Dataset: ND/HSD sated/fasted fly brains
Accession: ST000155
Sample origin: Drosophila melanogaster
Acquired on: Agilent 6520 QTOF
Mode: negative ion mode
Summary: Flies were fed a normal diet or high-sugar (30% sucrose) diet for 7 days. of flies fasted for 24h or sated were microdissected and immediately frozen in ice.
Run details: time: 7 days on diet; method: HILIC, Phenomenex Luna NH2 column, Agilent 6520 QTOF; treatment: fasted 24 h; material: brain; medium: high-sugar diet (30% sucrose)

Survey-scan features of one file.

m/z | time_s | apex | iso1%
564.343 | 116 | 6.0e3 | -
232.922 | 116 | 2.5e3 | -
651.603 | 118 | 4.2e3 | -
598.509 | 121 | 2.2e3 | -
623.571 | 122 | 5.9e3 | -
822.581 | 123 | 2.7e3 | -
846.598 | 124 | 9.9e3 | 48
239.059 | 125 | 5.2e3 | -
574.487 | 125 | 4.7e3 | -
652.601 | 125 | 2.5e3 | -
537.510 | 125 | 2.4e3 | -
844.592 | 126 | 1.9e4 | -
599.527 | 126 | 1.7e4 | -
591.581 | 126 | 1.0e4 | 58
223.028 | 126 | 4.4e3 | 24
626.554 | 126 | 2.7e3 | -
600.517 | 127 | 2.1e4 | 63
563.550 | 127 | 1.2e4 | -
310.239 | 127 | 4.9e3 | -
625.557 | 127 | 3.7e3 | -
253.217 | 127 | 2.5e3 | -
564.541 | 128 | 1.6e4 | 36
572.486 | 128 | 9.5e3 | 59
571.495 | 128 | 8.2e3 | -
535.519 | 128 | 6.7e3 | -
697.475 | 128 | 2.9e3 | 57
308.223 | 128 | 2.8e3 | -
366.337 | 128 | 2.4e3 | -
671.463 | 128 | 2.1e3 | -
536.510 | 129 | 6.8e3 | -
255.242 | 129 | 3.7e3 | -
627.558 | 130 | 1.4e4 | 53
276.233 | 130 | 6.1e3 | -
308.294 | 130 | 4.8e3 | 27
170.118 | 130 | 3.0e3 | -
699.495 | 130 | 3.0e3 | 66
253.091 | 130 | 2.2e3 | -
373.276 | 130 | 2.1e3 | -
282.277 | 131 | 3.9e4 | 20
336.327 | 131 | 2.7e4 | 27
296.259 | 131 | 2.6e4 | 23
300.270 | 131 | 2.0e4 | 22
294.243 | 131 | 1.8e4 | 21
292.228 | 131 | 1.4e4 | 26
254.248 | 131 | 1.1e4 | -
152.930 | 131 | 5.6e3 | -
290.212 | 131 | 3.2e3 | -
711.306 | 131 | 2.8e3 | -
374.288 | 131 | 2.6e3 | 37
756.566 | 131 | 2.1e3 | -
280.265 | 132 | 7.3e5 | 19
278.248 | 132 | 9.9e4 | 22
205.159 | 132 | 1.3e4 | 17
332.232 | 132 | 5.0e3 | -
150.933 | 133 | 7.0e3 | -
423.326 | 134 | 5.9e3 | 36
348.229 | 134 | 4.6e3 | 28
445.198 | 134 | 2.7e3 | -
377.220 | 135 | 6.1e3 | 29
393.213 | 135 | 5.0e3 | -
330.221 | 135 | 3.5e3 | -
334.234 | 137 | 2.1e3 | -
350.240 | 145 | 3.6e3 | 26
255.238 | 145 | 3.1e3 | -
312.253 | 146 | 6.8e3 | 23
421.155 | 146 | 3.7e3 | 19
391.205 | 146 | 3.1e3 | -
364.223 | 146 | 2.4e3 | -
346.216 | 146 | 2.4e3 | -
314.268 | 147 | 4.3e3 | -
119.036 | 148 | 1.6e4 | 9
996.011 | 148 | 1.4e4 | 27
1001.920 | 148 | 1.1e4 | 19
982.993 | 148 | 1.1e4 | 22
999.922 | 148 | 1.1e4 | -
968.000 | 148 | 7.4e3 | -
178.086 | 148 | 3.3e3 | -
385.178 | 148 | 2.7e3 | 27
186.973 | 148 | 2.4e3 | -
328.248 | 149 | 2.9e3 | -
199.148 | 150 | 4.1e3 | -
311.201 | 151 | 1.1e4 | -
143.107 | 151 | 2.4e3 | -
1000.925 | 151 | 2.4e3 | -
1002.920 | 152 | 3.0e3 | -
369.242 | 154 | 2.1e3 | -
966.998 | 155 | 3.9e4 | -
966.001 | 155 | 2.9e4 | -
955.972 | 155 | 2.6e4 | 21
1015.983 | 155 | 2.7e3 | -
235.180 | 156 | 5.1e3 | -
1033.987 | 156 | 3.7e3 | 26
794.551 | 157 | 3.6e3 | 52
822.576 | 157 | 2.1e3 | 31
233.154 | 158 | 3.1e4 | 16
816.574 | 158 | 2.8e4 | 47
842.585 | 158 | 1.7e4 | 53
844.597 | 158 | 1.4e4 | 47
790.555 | 158 | 1.1e4 | 50
840.574 | 158 | 1.1e4 | 61
814.559 | 158 | 7.9e3 | 56
788.542 | 158 | 5.2e3 | 43
303.203 | 158 | 3.5e3 | -
764.536 | 158 | 2.1e3 | 40
264.160 | 159 | 2.4e4 | 16
278.175 | 159 | 2.5e3 | -
580.351 | 161 | 2.2e4 | 31
578.345 | 161 | 1.9e4 | 31
433.236 | 161 | 3.3e3 | 34
435.250 | 161 | 2.8e3 | 30
614.312 | 161 | 2.3e3 | 38
576.330 | 161 | 2.1e3 | -
552.329 | 162 | 1.5e4 | 32
176.070 | 162 | 1.2e4 | 15
556.325 | 162 | 8.9e3 | 32
407.218 | 162 | 2.4e3 | -
526.313 | 163 | 2.3e3 | 27
192.066 | 164 | 3.4e3 | -
564.343 | 165 | 8.3e3 | 41
695.311 | 168 | 5.1e3 | -
728.560 | 171 | 7.1e5 | 42
726.545 | 171 | 5.4e5 | 45
756.589 | 171 | 2.8e4 | 45
754.575 | 171 | 2.3e4 | 49
703.545 | 171 | 1.7e4 | 39
770.569 | 171 | 7.7e3 | 54
742.539 | 172 | 7.8e5 | 43
702.543 | 172 | 4.2e4 | 42
279.233 | 172 | 8.0e3 | -
724.526 | 172 | 6.1e3 | 40
768.555 | 172 | 4.8e3 | 47
281.256 | 172 | 4.2e3 | -
277.218 | 172 | 3.8e3 | -
772.585 | 172 | 3.0e3 | 53
740.524 | 173 | 5.8e5 | 43
716.523 | 173 | 3.2e5 | 39
738.508 | 173 | 2.8e5 | 44
736.492 | 173 | 4.8e4 | 46
720.504 | 173 | 9.5e3 | 42
698.512 | 173 | 8.6e3 | 53
714.508 | 174 | 3.8e5 | 42
712.493 | 174 | 1.5e5 | 43
688.493 | 174 | 3.7e4 | 40
700.525 | 174 | 1.2e4 | 46
734.476 | 174 | 8.2e3 | 42
710.476 | 174 | 8.1e3 | 48
797.512 | 174 | 2.2e3 | 82
686.476 | 175 | 1.9e4 | -
660.462 | 176 | 5.2e3 | 45
662.475 | 176 | 2.4e3 | 39
580.339 | 180 | 6.7e3 | 37
635.410 | 180 | 5.8e3 | 49
695.311 | 180 | 3.7e3 | -
278.248 | 182 | 2.5e3 | -
473.305 | 183 | 1.1e4 | 36
281.266 | 183 | 4.2e3 | -
687.544 | 185 | 7.9e4 | 44
194.939 | 185 | 2.1e3 | -
207.069 | 187 | 8.5e3 | -
685.528 | 188 | 8.1e3 | -
583.366 | 188 | 4.2e3 | 47
659.512 | 190 | 5.9e4 | 38
555.335 | 191 | 5.5e3 | 35
657.497 | 193 | 1.6e4 | 37
631.481 | 194 | 2.4e4 | 36
629.466 | 197 | 3.1e3 | 38
596.333 | 200 | 3.2e3 | 41
327.265 | 201 | 4.7e3 | -
248.972 | 204 | 4.8e3 | -
715.518 | 205 | 2.9e3 | -
466.330 | 208 | 1.7e4 | 26
786.564 | 208 | 1.7e4 | 48
480.308 | 209 | 3.1e4 | 27
800.544 | 209 | 1.8e4 | 45
784.549 | 209 | 1.3e4 | 50
281.251 | 210 | 3.5e3 | 25
500.274 | 211 | 3.2e3 | 36
478.293 | 212 | 8.2e4 | 25
798.528 | 212 | 1.4e4 | 47
774.528 | 212 | 8.9e3 | 43
796.514 | 212 | 6.8e3 | 57
788.574 | 212 | 3.5e3 | -
773.521 | 214 | 4.5e3 | -
498.259 | 215 | 2.8e3 | 43
804.401 | 215 | 2.5e3 | 52
476.278 | 216 | 7.8e4 | 26
452.277 | 216 | 2.3e4 | -
770.501 | 216 | 4.5e3 | -
279.233 | 216 | 3.3e3 | -
474.263 | 219 | 2.1e4 | 25
453.282 | 219 | 6.6e3 | -
450.262 | 221 | 3.9e4 | 27
232.922 | 226 | 2.2e3 | -
365.238 | 226 | 2.1e3 | -
424.241 | 228 | 2.6e3 | -
479.481 | 228 | 2.5e3 | 41
395.249 | 228 | 2.1e3 | -
465.304 | 229 | 5.0e3 | -
421.226 | 230 | 6.3e4 | 24
321.210 | 231 | 7.8e3 | 23
452.454 | 231 | 2.6e3 | 24
485.283 | 234 | 3.7e5 | 31
381.231 | 235 | 7.7e3 | 25
451.451 | 235 | 6.9e3 | -
659.247 | 235 | 2.7e3 | 50
425.257 | 236 | 4.9e3 | -
307.195 | 237 | 3.9e3 | 22
488.291 | 237 | 3.0e3 | -
773.531 | 238 | 1.1e4 | -
469.284 | 238 | 2.6e3 | -
337.205 | 239 | 1.2e4 | 20
771.517 | 240 | 2.4e4 | 50
423.420 | 240 | 1.2e4 | 35
437.434 | 240 | 2.7e3 | 35
250.144 | 241 | 1.2e4 | 19
769.502 | 242 | 1.5e4 | 52
250.145 | 242 | 1.2e4 | 19
747.517 | 243 | 1.0e4 | 43
293.179 | 244 | 5.1e4 | 18
745.506 | 244 | 2.3e4 | 42
767.486 | 244 | 3.7e3 | 50
409.403 | 245 | 3.0e3 | 38
367.217 | 245 | 2.5e3 | -
743.502 | 246 | 8.5e3 | 48
719.488 | 246 | 5.1e3 | 47
441.252 | 246 | 4.0e3 | 33
353.201 | 248 | 1.5e4 | 19
397.226 | 248 | 8.9e3 | 23
323.191 | 248 | 2.9e3 | -
309.174 | 249 | 2.0e4 | 17
395.389 | 249 | 1.8e4 | 28
173.957 | 249 | 2.6e3 | -
215.032 | 252 | 5.2e3 | -
717.500 | 252 | 2.4e3 | -
339.200 | 253 | 1.4e4 | 26
381.373 | 253 | 4.7e3 | 30
279.163 | 253 | 4.7e3 | 15
265.148 | 256 | 9.5e4 | 13
439.112 | 256 | 2.9e3 | -
367.358 | 258 | 6.0e4 | 29
393.373 | 258 | 1.0e4 | 29
217.030 | 258 | 2.2e3 | -
607.263 | 261 | 5.1e3 | 33
325.184 | 262 | 5.5e4 | 21
353.342 | 263 | 4.4e3 | 21
303.199 | 264 | 1.3e4 | 19
499.148 | 264 | 3.2e3 | 32
667.299 | 266 | 4.9e3 | -
645.316 | 269 | 2.3e3 | -
311.168 | 271 | 4.9e4 | 22
485.133 | 271 | 3.3e3 | 29
339.326 | 272 | 4.9e4 | 24
183.012 | 272 | 2.1e3 | -
653.285 | 275 | 8.0e3 | 40
325.309 | 279 | 2.2e3 | 32
275.168 | 280 | 2.3e4 | 17
297.153 | 280 | 2.1e4 | 18
639.270 | 282 | 5.6e3 | -
449.134 | 283 | 3.2e3 | 27
617.284 | 285 | 9.8e3 | 35
130.087 | 285 | 5.6e3 | -
311.295 | 288 | 1.3e4 | 24
297.279 | 294 | 3.7e3 | 30
309.279 | 297 | 2.9e3 | 24
365.263 | 303 | 2.3e3 | 27
379.251 | 304 | 1.1e4 | 31
283.264 | 305 | 3.9e5 | 20
281.248 | 312 | 1.9e5 | 20
377.232 | 312 | 6.1e3 | 24
269.248 | 313 | 1.9e4 | -
321.211 | 315 | 6.1e3 | 20
663.326 | 315 | 2.4e3 | 38
270.252 | 317 | 3.7e3 | -
863.558 | 319 | 8.2e3 | 37
375.219 | 321 | 2.3e3 | -
881.516 | 322 | 2.4e3 | -
861.547 | 323 | 5.2e4 | 40
351.220 | 324 | 7.0e3 | 26
279.233 | 325 | 1.3e5 | 20
255.233 | 327 | 2.9e5 | 18
859.533 | 327 | 1.4e5 | 45
267.232 | 327 | 4.3e3 | -
837.544 | 330 | 3.1e3 | -
858.522 | 331 | 5.8e4 | -
277.217 | 332 | 4.1e4 | 20
879.499 | 332 | 2.3e3 | -
857.518 | 334 | 1.2e5 | -
835.531 | 335 | 1.6e4 | 40
833.518 | 338 | 3.7e4 | 46
855.502 | 338 | 3.5e4 | 49
253.217 | 339 | 9.0e4 | 19
831.502 | 339 | 2.0e4 | -
853.486 | 339 | 5.7e3 | 57
293.179 | 340 | 7.6e3 | 15
832.506 | 342 | 9.8e3 | -
242.220 | 342 | 3.0e3 | -
423.109 | 343 | 3.1e3 | -
349.205 | 343 | 2.1e3 | -
241.217 | 346 | 1.3e4 | -
635.295 | 346 | 3.8e3 | 35
829.486 | 348 | 4.6e3 | 49
807.502 | 349 | 9.1e3 | 45
402.132 | 349 | 3.1e3 | -
248.972 | 351 | 5.8e3 | -
401.129 | 352 | 1.6e4 | -
809.513 | 353 | 2.2e3 | -
805.486 | 356 | 4.5e3 | -
341.108 | 357 | 1.5e5 | 14
377.085 | 357 | 1.0e5 | -
683.224 | 358 | 1.2e4 | 31
806.489 | 359 | 2.3e3 | -
378.088 | 360 | 1.4e4 | -
379.081 | 361 | 4.0e4 | -
705.206 | 362 | 3.9e3 | -
399.067 | 362 | 3.0e3 | -
363.090 | 363 | 1.2e4 | 17
227.202 | 364 | 6.5e5 | 15
323.189 | 364 | 1.6e4 | 20
404.104 | 364 | 2.6e3 | 23
380.084 | 365 | 5.6e3 | -
569.317 | 365 | 3.9e3 | -
179.056 | 367 | 5.1e3 | -
309.204 | 367 | 3.6e3 | -
225.185 | 373 | 5.9e3 | -
447.133 | 380 | 5.6e3 | 23
789.250 | 381 | 2.4e3 | -
213.186 | 384 | 2.8e3 | -
203.082 | 390 | 3.6e3 | -
164.071 | 396 | 2.9e3 | -
114.056 | 403 | 1.1e4 | -
199.170 | 417 | 1.7e4 | -
200.174 | 421 | 2.5e3 | -
208.934 | 449 | 3.1e3 | -
185.154 | 449 | 2.4e3 | -
194.939 | 450 | 2.3e3 | -
339.229 | 467 | 8.0e3 | -
171.139 | 475 | 1.0e4 | 12
175.043 | 476 | 1.4e4 | -
210.923 | 479 | 2.2e3 | -
247.044 | 488 | 2.3e3 | -
1040.038 | 494 | 1.2e4 | 27
267.071 | 499 | 2.1e3 | -
157.123 | 500 | 4.6e4 | 12
207.012 | 509 | 3.2e3 | 13
194.939 | 511 | 2.4e3 | -
247.046 | 519 | 2.2e3 | -
143.107 | 521 | 1.1e4 | 10
110.976 | 523 | 2.1e3 | -
232.923 | 527 | 4.9e3 | -
267.073 | 529 | 3.6e3 | 16
599.317 | 532 | 3.4e3 | 34
597.303 | 540 | 7.4e3 | 31
129.092 | 543 | 3.7e3 | -
816.573 | 546 | 7.8e3 | 43
814.558 | 547 | 1.6e4 | 45
812.543 | 548 | 9.2e3 | 50
595.287 | 549 | 1.6e4 | 31
772.545 | 550 | 3.0e3 | 52
810.524 | 551 | 4.8e3 | 42
770.532 | 551 | 2.1e3 | 60
788.541 | 554 | 7.9e4 | 38
808.510 | 554 | 1.1e4 | 44
593.272 | 554 | 6.2e3 | 34
824.483 | 555 | 3.8e3 | 46
786.529 | 557 | 2.7e5 | 44
822.467 | 559 | 3.3e3 | 45
784.513 | 561 | 2.6e5 | 44
806.494 | 561 | 8.9e3 | 46
569.272 | 561 | 5.8e3 | -
772.515 | 563 | 2.3e3 | 49
782.497 | 565 | 2.6e5 | 43
804.478 | 565 | 8.5e3 | 46
820.450 | 565 | 3.5e3 | 42
182.012 | 566 | 1.3e4 | 9
760.511 | 567 | 3.3e4 | 44
180.066 | 567 | 6.1e3 | 13
693.449 | 568 | 2.4e3 | 46
780.482 | 569 | 3.1e5 | 44
802.462 | 569 | 1.2e4 | 45
818.437 | 569 | 4.0e3 | 44
758.496 | 571 | 5.3e4 | 43
778.466 | 572 | 1.6e5 | 47
756.481 | 573 | 5.0e4 | 43
816.424 | 573 | 2.7e3 | 54
800.449 | 575 | 8.1e3 | 46
734.496 | 575 | 3.3e3 | 40
734.492 | 576 | 2.9e3 | 46
754.466 | 577 | 1.8e4 | 48
732.480 | 578 | 6.4e3 | 48
730.465 | 582 | 3.8e3 | 41
247.043 | 583 | 2.1e3 | -
247.045 | 585 | 2.5e3 | -
242.175 | 598 | 3.3e3 | 22
124.007 | 609 | 1.1e5 | 4
271.003 | 609 | 9.0e3 | 8
249.024 | 609 | 3.1e3 | -
249.021 | 610 | 2.8e3 | -
375.949 | 610 | 2.1e3 | -
286.976 | 611 | 2.9e3 | -
876.954 | 626 | 2.5e3 | 53
